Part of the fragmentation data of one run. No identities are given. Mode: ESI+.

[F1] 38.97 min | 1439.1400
S (33-100%)	733.5949 / 916.6729 / 706.6298 / 917.6765 / 732.5953 / 734.5875 / 707.6039 / 705.6431
M (8-33%)	915.6575 / 747.6783
W (0-8%)	746.6516 / 748.6762 / 1380.1942 / 720.7362

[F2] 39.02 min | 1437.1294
S (33-100%)	732.5634 / 915.6357 / 705.6184
M (8-33%)	746.5984
W (0-8%)	719.6761

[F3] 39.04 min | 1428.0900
S (33-100%)	722.5551 / 706.5386 / 905.7075 / 721.6532 / 904.9641 / 906.7377 / 707.6559 / 904.2692
M (8-33%)	705.7397 / 723.6818 / 720.6229 / 708.6196 / 737.7244 / 1369.3065
W (0-8%)	719.7023 / 891.1117 / 834.8324 / 790.6628

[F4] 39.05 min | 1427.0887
S (33-100%)	721.7020 / 905.6724 / 706.7167 / 904.6743 / 707.6763 / 720.6458 / 722.6506 / 705.5885 / 903.7153
M (8-33%)	735.6134 / 719.6158
W (0-8%)	890.6077 / 734.5669 / 689.6215

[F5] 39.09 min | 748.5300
S (33-100%)	390.2914
M (8-33%)	359.2814 / 730.5781 / 388.2803

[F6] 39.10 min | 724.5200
S (33-100%)	365.2524 / 364.2530 / 366.2258 / 706.5376
M (8-33%)	360.2519 / 361.2444 / 359.2481
W (0-8%)	668.3758 / 583.5330

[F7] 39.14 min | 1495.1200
S (33-100%)	790.6104 / 973.6664 / 705.6980
M (8-33%)	762.6973 / 736.7332
W (0-8%)	804.7085 / 759.6991 / 972.8958 / 758.7579 / 737.6725 / 1436.3269 / 733.7354 / 734.7212 / 760.7069 / 888.5721 / 761.7096

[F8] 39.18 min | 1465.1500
S (33-100%)	759.6093 / 942.6857 / 943.6757 / 706.6221 / 760.6036 / 758.6029 / 707.6025 / 705.6225
M (8-33%)	941.7024 / 733.5750 / 732.5858 / 773.6373
W (0-8%)	774.6736 / 772.6383 / 1406.0414

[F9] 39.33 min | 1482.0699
S (33-100%)	721.5952 / 722.6647 / 760.7489 / 761.6649 / 758.5835 / 734.5898 / 759.6762 / 691.6833 / 959.8008 / 714.6590 / 735.6546 / 790.7854
M (8-33%)	720.6183 / 960.8217 / 692.3302 / 736.5495 / 776.7897 / 762.7345

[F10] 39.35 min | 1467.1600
S (33-100%)	760.5978 / 944.6947 / 943.7202 / 761.6187 / 707.6193 / 759.6465 / 762.6064 / 945.7284 / 734.6033 / 706.6112 / 708.7061 / 733.5988
M (8-33%)	942.7548 / 758.6032 / 705.7397 / 735.6335 / 732.5945 / 1408.1963

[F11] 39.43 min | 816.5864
S (33-100%)	184.0294
M (8-33%)	631.5909 / 675.5495 / 550.3498

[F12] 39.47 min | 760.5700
S (33-100%)	184.0221
M (8-33%)	185.0094 / 185.9963

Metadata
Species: Homo sapiens
Instrument: LTQ Orbitrap Velos
Preparation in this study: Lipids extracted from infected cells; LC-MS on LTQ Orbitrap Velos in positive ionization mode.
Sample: dose: MOI 5; treatment: icSARS-CoV infection; method: lipidomics, positive ionization, LTQ Orbitrap Velos; strain: 2B4; material: cells; time: 36 h post-infection
Data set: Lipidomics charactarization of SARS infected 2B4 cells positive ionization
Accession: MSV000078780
